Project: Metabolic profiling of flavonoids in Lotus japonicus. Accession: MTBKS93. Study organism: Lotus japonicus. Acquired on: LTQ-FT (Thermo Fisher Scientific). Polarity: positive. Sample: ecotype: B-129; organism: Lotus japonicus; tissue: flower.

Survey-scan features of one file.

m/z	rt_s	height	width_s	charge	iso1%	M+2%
266.2326	1813	4.5e4	18	-	-	-
557.1982	1820	1.4e5	37	1	22	-
271.1880	1820	5.5e4	36	-	-	-
562.1536	1820	5.3e4	37	1	32	-
378.1186	1820	4.3e4	23	1	18	-
249.2061	1824	5.6e4	82	1	15	-
843.2563	1827	1.6e5	19	1	40	-
865.2383	1827	1.1e5	19	1	39	-
884.2826	1835	5.1e4	15	-	-	-
266.2326	1839	4.7e4	43	1	18	-
319.0440	1842	7.7e4	12	-	-	-
873.2664	1842	4.6e4	14	1	40	-
818.9827	1842	3.8e4	30	-	-	-
740.1168	1844	1.5e5	33	2	58	-
980.6636	1844	1.2e5	35	-	-	-
481.1093	1844	5.4e4	52	-	-	-
961.1884	1846	9.7e4	20	1	51	15
643.1507	1846	7.1e4	16	1	27	-
235.1805	1846	3.9e4	90	-	-	-
240.5490	1849	5.9e5	21	-	-	-
380.0324	1849	5.1e4	55	-	-	-
376.0383	1851	1.7e5	39	-	-	-
483.1058	1851	1.0e5	20	-	-	-
503.0799	1855	1.8e5	53	-	-	-
491.5859	1855	5.0e4	48	2	44	-
983.1704	1858	5.4e5	53	1	49	17
1015.1077	1858	5.5e4	31	-	-	-
741.1199	1858	4.3e4	29	-	-	-
727.2084	1862	2.8e5	11	1	35	-
595.1661	1862	7.0e4	14	1	26	-
1229.2814	1862	4.1e4	9	1	64	-
504.0833	1862	4.0e4	33	-	-	-
843.2558	1864	9.6e4	9	1	32	-
1124.6429	1864	7.4e4	20	-	-	-
271.1881	1867	5.5e4	22	-	-	-
240.5475	1873	2.8e5	27	2	33	-
643.1509	1873	5.9e4	20	-	-	-
380.0324	1873	5.6e4	133	-	-	-
481.0978	1876	5.7e6	25	1	21	1
240.5490	1876	6.1e5	22	2	15	-
319.0450	1876	1.2e5	25	-	-	-
376.0382	1878	1.6e5	20	1	18	-
266.2326	1878	4.8e4	16	-	-	-
235.1805	1882	4.0e4	36	-	-	-
1113.2338	1891	1.5e5	21	1	52	21
843.2565	1891	6.5e4	16	1	40	-
805.1482	1891	4.5e4	18	2	67	-
480.1689	1901	1.2e5	14	1	21	-
266.2326	1901	4.8e4	40	-	-	-
727.2085	1905	4.8e4	14	-	-	-
841.2404	1905	4.2e4	18	1	32	-
1124.6429	1908	8.8e4	48	-	-	-
203.7215	1908	8.3e4	16	3	28	-
203.7197	1908	6.8e4	14	3	34	-
630.1348	1908	5.3e4	23	2	69	-
611.1609	1910	4.0e6	20	1	28	5
305.5807	1910	3.6e5	18	2	24	-
633.1431	1910	2.0e5	30	1	27	5
305.5781	1910	1.6e5	20	2	53	-
376.0383	1910	1.3e5	30	-	-	-
1221.3149	1910	1.0e5	20	1	58	24
449.1081	1910	6.9e4	18	1	20	-
816.9854	1910	6.3e4	20	-	-	-
1240.2887	1910	4.9e4	18	2	123	-
306.0800	1910	4.4e4	20	2	25	-
1243.2446	1910	3.9e4	18	1	62	29
235.1805	1910	3.9e4	35	-	-	-
1243.2967	1912	3.9e5	23	1	63	22
611.1397	1912	9.1e4	20	1	31	-
935.2117	1912	7.8e4	20	2	99	-
203.7203	1912	7.1e4	18	3	32	-
814.9884	1912	5.8e4	23	-	-	-
641.1717	1912	4.6e4	20	1	23	-
799.2295	1919	5.2e4	14	1	53	-
557.1979	1928	4.2e4	14	1	26	-
757.2194	1933	4.2e4	19	1	30	-
271.1881	1935	6.8e4	58	-	-	-
480.1690	1940	9.1e4	19	1	31	-
465.1029	1958	2.1e6	17	1	22	2
951.1807	1958	4.4e5	21	1	47	16
487.0849	1958	1.7e5	26	1	28	-
1089.2721	1958	9.6e4	13	1	45	-
666.2330	1958	8.2e4	19	1	29	-
948.1722	1958	7.7e4	15	2	83	-
1073.3763	1958	6.4e4	17	1	68	-
983.1177	1958	6.3e4	15	1	51	21
951.1503	1958	5.6e4	15	1	44	35
475.5911	1958	4.0e4	15	2	47	-
484.0764	1958	3.9e4	15	2	46	-
232.5512	1960	1.7e5	17	2	18	-
716.1245	1960	1.1e5	15	2	61	-
466.0998	1960	5.8e4	17	-	-	-
271.1880	1964	6.0e4	29	-	-	-
235.1805	1969	4.0e4	43	-	-	-
451.0873	1971	4.6e5	17	1	22	-
937.1649	1971	1.2e5	12	1	42	13
451.0807	1971	6.3e4	17	1	22	-
271.1880	1974	6.5e4	15	-	-	-
923.1495	1974	4.7e4	12	1	34	-
266.2326	1974	4.6e4	43	-	-	-
